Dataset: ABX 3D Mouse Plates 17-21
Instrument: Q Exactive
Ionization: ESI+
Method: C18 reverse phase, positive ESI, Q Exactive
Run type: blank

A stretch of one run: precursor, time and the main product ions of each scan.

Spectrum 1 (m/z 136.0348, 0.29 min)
55.9350:41 72.9377:102 76.9330:158 84.9601:45 90.9480:105 94.9438:74 97.0079:102 99.0036:126 113.0189:401 117.9596:184 121.9664:77 122.0192:999 136.0354:278

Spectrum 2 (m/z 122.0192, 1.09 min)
60.9869:20 62.9294:37 72.9374:91 78.9972:48 80.9452:25 84.9599:38 90.9478:36 97.0076:204 99.0035:47 104.0084:27 116.9659:42 120.0235:10 122.0192:999

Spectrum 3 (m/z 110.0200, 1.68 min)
69.9343:50 72.9374:82 77.9989:106 87.0041:999 90.9477:42 96.0095:79

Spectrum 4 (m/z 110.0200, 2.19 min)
69.9343:116 72.9373:45 77.9988:130 87.0041:999 88.0044:91 96.0093:92

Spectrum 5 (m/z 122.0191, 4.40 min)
56.9653:229 62.9294:49 70.0128:221 72.9374:168 78.9970:46 79.0181:999 80.9305:138 88.0232:438 97.0078:270 98.9409:41 100.0244:120 107.0729:52 122.0193:980

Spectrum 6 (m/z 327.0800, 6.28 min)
83.0116:68 97.8964:68 135.0372:65 141.8697:72 233.0370:123 233.9010:82 235.7884:74 262.8969:109 263.8899:118 327.0778:999

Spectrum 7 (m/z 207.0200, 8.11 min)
115.9640:999 116.9723:46 133.9745:290 156.9905:43 165.9909:71 184.0014:107

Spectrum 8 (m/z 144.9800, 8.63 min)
62.9294:204 103.9555:119 121.9661:999

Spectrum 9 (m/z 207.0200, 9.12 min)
115.9640:999 116.9726:43 133.9746:283 165.9910:57 184.0014:100

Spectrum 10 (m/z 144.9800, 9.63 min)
62.9295:189 103.9555:121 120.9648:48 121.9661:999

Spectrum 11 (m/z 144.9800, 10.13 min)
62.9295:213 103.9556:126 121.9661:999

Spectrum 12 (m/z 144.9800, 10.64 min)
62.9294:160 103.9555:101 121.9661:999 144.9822:44

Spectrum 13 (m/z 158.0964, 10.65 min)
56.9507:58 104.9389:55 117.9592:131 125.9098:53 145.1816:60 158.0964:999

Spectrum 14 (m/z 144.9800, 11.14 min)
62.9294:187 103.9555:107 121.9660:999 144.9820:42

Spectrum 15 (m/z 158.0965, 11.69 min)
57.0703:32 76.9334:26 90.9766:147 100.1365:24 102.0911:47 117.9596:108 158.0963:999

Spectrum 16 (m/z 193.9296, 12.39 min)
58.0655:310 91.9125:45 111.9684:212 129.9790:66 135.0440:999 170.9137:244 170.9734:192 188.9243:878 193.9298:595
